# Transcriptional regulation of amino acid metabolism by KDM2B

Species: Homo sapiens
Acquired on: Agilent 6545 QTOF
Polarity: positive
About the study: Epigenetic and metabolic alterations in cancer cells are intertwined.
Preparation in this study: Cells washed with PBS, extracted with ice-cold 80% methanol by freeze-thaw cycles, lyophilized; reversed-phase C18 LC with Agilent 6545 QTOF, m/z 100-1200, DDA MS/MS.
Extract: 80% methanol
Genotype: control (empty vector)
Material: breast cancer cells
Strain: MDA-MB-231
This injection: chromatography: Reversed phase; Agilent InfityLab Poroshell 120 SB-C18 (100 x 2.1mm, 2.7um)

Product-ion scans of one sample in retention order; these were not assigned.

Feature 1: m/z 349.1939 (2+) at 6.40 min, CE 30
| m/z | rel. int. |
|---|---|
| 70.066 | 999 |
| 181.114 | 300 |
| 213.123 | 165 |
| 242.119 | 205 |
| 254.098 | 198 |
| 272.109 | 416 |
| 286.128 | 518 |
| 292.167 | 163 |
| 304.136 | 905 |
| 389.220 | 298 |

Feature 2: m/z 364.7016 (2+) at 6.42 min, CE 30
| m/z | rel. int. |
|---|---|
| 70.066 | 458 |
| 116.071 | 999 |
| 120.081 | 122 |
| 240.654 | 107 |
| 284.169 | 134 |
| 470.312 | 141 |
| 541.347 | 227 |
| 613.341 | 429 |
| 614.335 | 112 |
| 631.347 | 181 |

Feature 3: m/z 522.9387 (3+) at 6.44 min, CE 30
| m/z | rel. int. |
|---|---|
| 110.071 | 278 |
| 152.057 | 999 |
| 219.776 | 158 |
| 246.322 | 153 |
| 259.104 | 216 |
| 341.308 | 174 |
| 505.279 | 404 |
| 673.370 | 264 |
| 675.363 | 185 |
| 1369.900 | 227 |

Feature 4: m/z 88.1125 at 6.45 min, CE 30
| m/z | rel. int. |
|---|---|
| 56.051 | 44 |
| 69.071 | 33 |
| 70.066 | 999 |
| 72.999 | 81 |

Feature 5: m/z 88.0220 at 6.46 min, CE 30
| m/z | rel. int. |
|---|---|
| 56.050 | 33 |
| 69.071 | 50 |
| 70.066 | 999 |
| 72.999 | 95 |

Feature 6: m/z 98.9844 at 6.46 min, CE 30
| m/z | rel. int. |
|---|---|
| 55.055 | 17 |
| 70.066 | 19 |
| 71.050 | 25 |
| 81.071 | 17 |
| 83.086 | 9 |
| 98.984 | 999 |

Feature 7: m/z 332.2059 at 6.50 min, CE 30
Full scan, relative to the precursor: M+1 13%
| m/z | rel. int. |
|---|---|
| 88.076 | 59 |
| 97.005 | 52 |
| 98.984 | 126 |
| 139.113 | 43 |
| 165.091 | 41 |
| 169.085 | 93 |
| 177.068 | 999 |
| 230.841 | 36 |
| 287.082 | 423 |
| 321.241 | 35 |

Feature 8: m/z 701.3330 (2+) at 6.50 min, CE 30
| m/z | rel. int. |
|---|---|
| 133.061 | 903 |
| 232.130 | 329 |
| 585.296 | 999 |
| 698.376 | 394 |
| 813.406 | 774 |
| 985.469 | 576 |
| 1042.491 | 346 |
| 1142.547 | 439 |
| 1170.556 | 684 |
| 1171.540 | 380 |

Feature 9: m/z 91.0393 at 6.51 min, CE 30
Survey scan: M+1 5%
| m/z | rel. int. |
|---|---|
| 59.031 | 186 |
| 65.039 | 51 |
| 70.066 | 55 |
| 72.082 | 999 |
| 73.085 | 73 |
| 75.884 | 44 |
| 77.042 | 56 |
| 91.039 | 370 |

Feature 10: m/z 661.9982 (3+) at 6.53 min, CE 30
| m/z | rel. int. |
|---|---|
| 165.103 | 999 |
| 186.124 | 200 |
| 198.124 | 192 |
| 216.136 | 965 |
| 242.080 | 242 |
| 248.162 | 195 |
| 259.108 | 273 |
| 276.134 | 532 |
| 335.195 | 172 |
| 709.355 | 166 |

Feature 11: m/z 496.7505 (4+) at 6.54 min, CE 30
| m/z | rel. int. |
|---|---|
| 137.079 | 417 |
| 216.135 | 999 |
| 248.158 | 466 |
| 335.195 | 566 |
| 656.236 | 321 |

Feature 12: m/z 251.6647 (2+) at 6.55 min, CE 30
| m/z | rel. int. |
|---|---|
| 84.081 | 265 |
| 86.097 | 999 |
| 98.984 | 175 |
| 129.102 | 690 |
| 148.061 | 67 |
| 192.102 | 69 |
| 206.118 | 209 |
| 242.187 | 118 |
| 261.145 | 69 |
| 389.243 | 243 |

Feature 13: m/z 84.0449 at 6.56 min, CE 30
| m/z | rel. int. |
|---|---|
| 55.055 | 21 |
| 56.051 | 180 |
| 69.934 | 14 |
| 71.953 | 8 |
| 84.045 | 999 |

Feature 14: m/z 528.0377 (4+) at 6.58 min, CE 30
| m/z | rel. int. |
|---|---|
| 230.151 | 415 |
| 363.191 | 358 |
| 470.251 | 804 |
| 479.258 | 712 |
| 592.328 | 605 |
| 609.824 | 406 |
| 691.407 | 396 |
| 731.412 | 350 |
| 759.412 | 794 |
| 792.446 | 999 |

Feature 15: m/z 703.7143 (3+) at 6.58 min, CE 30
| m/z | rel. int. |
|---|---|
| 230.151 | 237 |
| 363.191 | 275 |
| 414.744 | 251 |
| 592.324 | 405 |
| 731.410 | 999 |
| 732.426 | 310 |
| 759.411 | 739 |
| 760.405 | 313 |
| 792.445 | 749 |
| 1005.566 | 283 |

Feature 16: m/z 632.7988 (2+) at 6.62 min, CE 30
| m/z | rel. int. |
|---|---|
| 120.081 | 973 |
| 246.076 | 559 |
| 263.101 | 679 |
| 280.129 | 523 |
| 443.702 | 642 |
| 470.726 | 525 |
| 479.240 | 999 |
| 629.306 | 808 |
| 886.413 | 983 |
| 957.476 | 500 |

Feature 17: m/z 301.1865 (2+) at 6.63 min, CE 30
| m/z | rel. int. |
|---|---|
| 86.097 | 999 |
| 87.100 | 54 |
| 89.060 | 81 |
| 157.133 | 114 |
| 271.176 | 57 |
| 304.162 | 94 |
| 375.198 | 274 |
| 417.246 | 112 |
| 488.281 | 447 |
| 489.285 | 104 |

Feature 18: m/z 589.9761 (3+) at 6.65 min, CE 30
| m/z | rel. int. |
|---|---|
| 129.102 | 999 |
| 134.937 | 415 |
| 144.065 | 508 |
| 201.125 | 410 |
| 221.248 | 408 |
| 231.074 | 408 |
| 395.240 | 439 |
| 627.302 | 531 |
| 707.888 | 917 |
| 755.401 | 552 |

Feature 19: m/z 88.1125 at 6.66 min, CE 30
| m/z | rel. int. |
|---|---|
| 56.050 | 35 |
| 69.071 | 30 |
| 70.066 | 999 |
| 72.045 | 35 |
| 72.999 | 98 |

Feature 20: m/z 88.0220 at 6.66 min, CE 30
| m/z | rel. int. |
|---|---|
| 69.071 | 70 |
| 70.066 | 999 |
| 72.999 | 77 |

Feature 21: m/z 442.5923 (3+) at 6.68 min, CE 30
| m/z | rel. int. |
|---|---|
| 157.133 | 113 |
| 175.120 | 389 |
| 442.596 | 999 |
| 562.811 | 176 |
| 576.335 | 186 |
| 576.834 | 140 |
| 585.337 | 107 |
| 598.336 | 510 |
| 598.835 | 249 |
| 599.338 | 98 |

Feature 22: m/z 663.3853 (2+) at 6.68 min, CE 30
| m/z | rel. int. |
|---|---|
| 175.120 | 693 |
| 576.333 | 200 |
| 633.370 | 252 |
| 633.869 | 193 |
| 645.874 | 317 |
| 646.374 | 236 |
| 654.378 | 943 |
| 654.886 | 999 |
| 655.378 | 425 |
| 663.393 | 198 |

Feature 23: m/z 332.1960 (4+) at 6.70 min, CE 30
| m/z | rel. int. |
|---|---|
| 156.066 | 225 |
| 173.091 | 182 |
| 175.120 | 171 |
| 177.068 | 533 |
| 184.060 | 172 |
| 203.139 | 138 |
| 287.081 | 999 |
| 404.900 | 348 |
| 405.235 | 286 |
| 562.811 | 98 |

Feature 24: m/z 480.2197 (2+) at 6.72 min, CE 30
| m/z | rel. int. |
|---|---|
| 87.056 | 766 |
| 88.040 | 405 |
| 130.065 | 346 |
| 133.061 | 832 |
| 158.093 | 373 |
| 159.092 | 678 |
| 186.087 | 999 |
| 230.078 | 333 |
| 244.107 | 346 |
| 247.105 | 323 |

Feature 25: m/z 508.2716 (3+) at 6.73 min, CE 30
| m/z | rel. int. |
|---|---|
| 120.081 | 595 |
| 129.102 | 261 |
| 136.062 | 999 |
| 191.118 | 112 |
| 245.111 | 174 |
| 410.025 | 253 |
| 589.320 | 139 |
| 636.309 | 108 |
| 737.363 | 156 |
| 962.516 | 174 |

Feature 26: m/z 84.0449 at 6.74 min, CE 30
| m/z | rel. int. |
|---|---|
| 55.055 | 20 |
| 56.051 | 199 |
| 56.965 | 7 |
| 69.938 | 12 |
| 71.952 | 7 |
| 84.045 | 999 |

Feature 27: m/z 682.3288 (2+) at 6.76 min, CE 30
| m/z | rel. int. |
|---|---|
| 129.102 | 999 |
| 242.151 | 109 |
| 337.225 | 128 |
| 355.236 | 112 |
| 835.361 | 205 |
| 922.384 | 159 |
| 1009.432 | 583 |
| 1010.435 | 257 |
| 1122.518 | 153 |
| 1123.519 | 107 |

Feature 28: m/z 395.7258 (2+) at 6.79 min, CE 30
| m/z | rel. int. |
|---|---|
| 70.066 | 114 |
| 72.082 | 999 |
| 86.097 | 245 |
| 129.102 | 361 |
| 143.081 | 186 |
| 185.164 | 129 |
| 186.124 | 132 |
| 283.176 | 138 |
| 381.821 | 131 |
| 549.306 | 127 |

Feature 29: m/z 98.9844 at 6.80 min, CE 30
| m/z | rel. int. |
|---|---|
| 55.055 | 13 |
| 56.059 | 11 |
| 57.034 | 7 |
| 61.090 | 7 |
| 70.066 | 15 |
| 71.050 | 25 |
| 81.071 | 14 |
| 82.066 | 7 |
| 83.086 | 19 |
| 98.984 | 999 |

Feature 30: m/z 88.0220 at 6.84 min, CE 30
| m/z | rel. int. |
|---|---|
| 56.050 | 39 |
| 68.050 | 32 |
| 69.071 | 57 |
| 70.066 | 999 |
| 72.999 | 94 |

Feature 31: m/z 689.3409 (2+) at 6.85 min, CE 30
| m/z | rel. int. |
|---|---|
| 120.081 | 527 |
| 246.076 | 722 |
| 263.102 | 858 |
| 435.727 | 471 |
| 535.778 | 801 |
| 536.282 | 502 |
| 742.388 | 933 |
| 999.496 | 999 |
| 1000.474 | 669 |
| 1070.554 | 558 |

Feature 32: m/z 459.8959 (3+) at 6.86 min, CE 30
| m/z | rel. int. |
|---|---|
| 117.020 | 81 |
| 120.081 | 999 |
| 121.084 | 124 |
| 166.087 | 360 |
| 189.102 | 81 |
| 338.072 | 92 |
| 526.775 | 106 |
| 535.788 | 83 |
| 627.377 | 76 |
| 1030.644 | 77 |

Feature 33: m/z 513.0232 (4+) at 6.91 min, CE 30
| m/z | rel. int. |
|---|---|
| 148.060 | 999 |
| 155.467 | 340 |
| 177.512 | 420 |
| 199.554 | 379 |
| 380.078 | 348 |
| 601.358 | 444 |
| 751.419 | 450 |
| 910.354 | 359 |
| 1130.284 | 410 |
| 1521.170 | 393 |

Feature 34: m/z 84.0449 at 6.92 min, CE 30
| m/z | rel. int. |
|---|---|
| 55.055 | 28 |
| 56.050 | 185 |
| 56.966 | 7 |
| 69.934 | 14 |
| 71.953 | 6 |
| 84.045 | 999 |

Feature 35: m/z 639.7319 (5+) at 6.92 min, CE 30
| m/z | rel. int. |
|---|---|
| 235.118 | 411 |
| 400.144 | 619 |
| 600.324 | 337 |
| 618.339 | 999 |
| 619.347 | 355 |
| 668.868 | 349 |
| 703.425 | 597 |
| 717.834 | 265 |
| 731.429 | 905 |
| 732.426 | 296 |

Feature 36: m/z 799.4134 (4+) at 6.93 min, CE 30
| m/z | rel. int. |
|---|---|
| 400.143 | 644 |
| 483.273 | 243 |
| 604.810 | 237 |
| 618.342 | 425 |
| 668.867 | 227 |
| 703.426 | 369 |
| 731.430 | 999 |
| 732.426 | 403 |
| 930.479 | 225 |
| 942.464 | 337 |

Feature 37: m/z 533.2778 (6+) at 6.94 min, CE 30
| m/z | rel. int. |
|---|---|
| 253.095 | 583 |
| 256.178 | 639 |
| 270.145 | 895 |
| 329.161 | 787 |
| 400.144 | 999 |
| 403.244 | 597 |
| 420.270 | 577 |
| 471.735 | 672 |
| 527.257 | 603 |
| 731.412 | 999 |

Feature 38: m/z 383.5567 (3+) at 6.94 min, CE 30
| m/z | rel. int. |
|---|---|
| 84.081 | 107 |
| 86.097 | 999 |
| 110.072 | 105 |
| 129.102 | 409 |
| 199.181 | 122 |
| 231.124 | 137 |
| 354.185 | 263 |
| 570.307 | 238 |
| 707.357 | 328 |
| 708.366 | 147 |

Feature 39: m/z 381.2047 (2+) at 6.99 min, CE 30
| m/z | rel. int. |
|---|---|
| 72.082 | 366 |
| 86.097 | 254 |
| 88.040 | 384 |
| 90.056 | 490 |
| 129.102 | 999 |
| 130.051 | 260 |
| 175.072 | 582 |
| 336.825 | 206 |
| 354.837 | 511 |
| 460.277 | 214 |

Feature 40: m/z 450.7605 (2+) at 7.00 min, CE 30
| m/z | rel. int. |
|---|---|
| 72.082 | 999 |
| 86.097 | 858 |
| 129.102 | 493 |
| 147.077 | 114 |
| 169.097 | 102 |
| 187.108 | 160 |
| 200.138 | 121 |
| 215.103 | 243 |
| 275.170 | 192 |
| 460.249 | 131 |

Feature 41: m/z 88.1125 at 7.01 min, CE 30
| m/z | rel. int. |
|---|---|
| 70.066 | 999 |
| 72.999 | 95 |

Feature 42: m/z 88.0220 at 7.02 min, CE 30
| m/z | rel. int. |
|---|---|
| 56.051 | 32 |
| 69.071 | 67 |
| 70.066 | 999 |
| 72.999 | 77 |

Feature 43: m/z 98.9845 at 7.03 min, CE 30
| m/z | rel. int. |
|---|---|
| 55.055 | 13 |
| 56.050 | 7 |
| 71.050 | 17 |
| 80.974 | 8 |
| 82.030 | 7 |
| 83.014 | 9 |
| 98.984 | 999 |

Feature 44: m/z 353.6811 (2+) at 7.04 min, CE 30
| m/z | rel. int. |
|---|---|
| 69.949 | 102 |
| 70.066 | 380 |
| 84.081 | 105 |
| 129.102 | 333 |
| 130.051 | 67 |
| 132.081 | 289 |
| 159.093 | 478 |
| 170.061 | 894 |
| 171.064 | 104 |
| 245.113 | 999 |

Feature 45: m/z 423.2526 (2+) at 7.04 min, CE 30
| m/z | rel. int. |
|---|---|
| 69.655 | 881 |
| 70.066 | 953 |
| 84.082 | 801 |
| 129.102 | 637 |
| 130.087 | 522 |
| 147.112 | 604 |
| 300.686 | 385 |
| 418.218 | 999 |
| 423.252 | 322 |
| 600.369 | 547 |

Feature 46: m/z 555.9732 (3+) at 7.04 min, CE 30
| m/z | rel. int. |
|---|---|
| 129.102 | 630 |
| 183.149 | 422 |
| 235.118 | 499 |
| 483.274 | 303 |
| 600.324 | 436 |
| 618.340 | 970 |
| 703.425 | 704 |
| 704.417 | 301 |
| 731.423 | 999 |
| 1636.443 | 283 |

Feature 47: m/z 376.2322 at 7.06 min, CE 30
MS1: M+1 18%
| m/z | rel. int. |
|---|---|
| 60.948 | 562 |
| 88.076 | 999 |
| 100.075 | 613 |
| 169.087 | 768 |
| 183.100 | 666 |

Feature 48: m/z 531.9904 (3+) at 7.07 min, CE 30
| m/z | rel. int. |
|---|---|
| 120.082 | 972 |
| 129.103 | 999 |
| 136.076 | 342 |
| 157.134 | 306 |
| 177.102 | 281 |
| 185.128 | 238 |
| 186.124 | 275 |
| 223.107 | 380 |
| 479.796 | 162 |
| 839.514 | 213 |

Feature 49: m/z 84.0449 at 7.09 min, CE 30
| m/z | rel. int. |
|---|---|
| 55.055 | 27 |
| 56.050 | 193 |
| 69.937 | 22 |
| 84.045 | 999 |

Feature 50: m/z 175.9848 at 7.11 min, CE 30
| m/z | rel. int. |
|---|---|
| 84.960 | 41 |
| 88.022 | 999 |
| 114.957 | 186 |
| 115.964 | 112 |
| 116.973 | 93 |
| 117.980 | 149 |
| 130.033 | 899 |
| 131.036 | 48 |
| 132.967 | 65 |
| 161.971 | 43 |

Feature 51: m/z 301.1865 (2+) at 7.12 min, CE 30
| m/z | rel. int. |
|---|---|
| 84.045 | 227 |
| 86.097 | 999 |
| 129.066 | 243 |
| 157.134 | 222 |
| 185.128 | 161 |
| 197.128 | 754 |
| 211.119 | 177 |
| 246.157 | 442 |
| 288.201 | 251 |
| 359.239 | 823 |

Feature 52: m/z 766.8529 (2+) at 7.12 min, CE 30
| m/z | rel. int. |
|---|---|
| 133.062 | 606 |
| 232.130 | 293 |
| 716.344 | 999 |
| 717.344 | 299 |
| 829.414 | 291 |
| 944.455 | 701 |
| 1116.513 | 431 |
| 1173.530 | 263 |
| 1273.573 | 287 |
| 1301.565 | 417 |

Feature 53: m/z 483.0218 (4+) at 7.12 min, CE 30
| m/z | rel. int. |
|---|---|
| 173.128 | 328 |
| 186.124 | 591 |
| 225.099 | 999 |
| 338.184 | 311 |
| 581.805 | 435 |
| 582.311 | 320 |
| 638.354 | 296 |
| 834.370 | 366 |
| 893.426 | 318 |
| 1049.508 | 625 |

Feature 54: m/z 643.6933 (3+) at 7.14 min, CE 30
| m/z | rel. int. |
|---|---|
| 186.124 | 475 |
| 225.100 | 999 |
| 290.160 | 274 |
| 721.901 | 271 |
| 770.389 | 204 |
| 1049.508 | 368 |
| 1050.508 | 235 |
| 1162.605 | 247 |
| 1293.694 | 224 |
| 1294.710 | 210 |

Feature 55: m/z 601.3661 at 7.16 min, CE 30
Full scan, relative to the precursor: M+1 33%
| m/z | rel. int. |
|---|---|
| 70.066 | 98 |
| 211.119 | 186 |
| 215.138 | 136 |
| 243.134 | 101 |
| 271.175 | 126 |
| 342.213 | 119 |
| 470.271 | 148 |
| 488.281 | 830 |
| 489.284 | 94 |
| 601.361 | 999 |

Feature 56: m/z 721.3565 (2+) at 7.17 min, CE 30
| m/z | rel. int. |
|---|---|
| 136.076 | 552 |
| 177.086 | 251 |
| 518.268 | 548 |
| 554.262 | 674 |
| 554.768 | 295 |
| 562.776 | 999 |
| 563.283 | 454 |
| 610.811 | 235 |
| 761.383 | 231 |
| 1124.540 | 238 |

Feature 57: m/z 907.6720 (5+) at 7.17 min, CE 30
| m/z | rel. int. |
|---|---|
| 895.684 | 498 |
| 903.489 | 591 |
| 1032.529 | 483 |
| 1034.577 | 582 |
| 1045.552 | 490 |
| 1045.809 | 853 |
| 1046.804 | 585 |
| 1174.654 | 960 |
| 1358.715 | 999 |
| 1359.761 | 992 |

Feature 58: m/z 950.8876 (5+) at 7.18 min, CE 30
| m/z | rel. int. |
|---|---|
| 787.899 | 722 |
| 788.411 | 999 |
| 905.450 | 640 |
| 948.284 | 679 |
| 952.508 | 697 |
| 1099.569 | 726 |
| 1099.811 | 799 |
| 1100.088 | 864 |
| 1574.821 | 810 |
| 1575.832 | 712 |

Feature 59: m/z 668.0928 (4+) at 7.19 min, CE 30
| m/z | rel. int. |
|---|---|
| 187.144 | 745 |
| 261.145 | 901 |
| 645.698 | 518 |
| 669.706 | 542 |
| 708.044 | 723 |
| 708.384 | 694 |
| 767.066 | 854 |
| 803.740 | 527 |
| 804.088 | 771 |
| 804.409 | 999 |

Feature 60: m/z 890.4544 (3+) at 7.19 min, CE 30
| m/z | rel. int. |
|---|---|
| 261.146 | 709 |
| 708.048 | 503 |
| 766.728 | 510 |
| 767.068 | 915 |
| 767.388 | 541 |
| 803.736 | 598 |
| 804.084 | 663 |
| 804.427 | 999 |
| 1061.574 | 426 |
| 1205.602 | 498 |
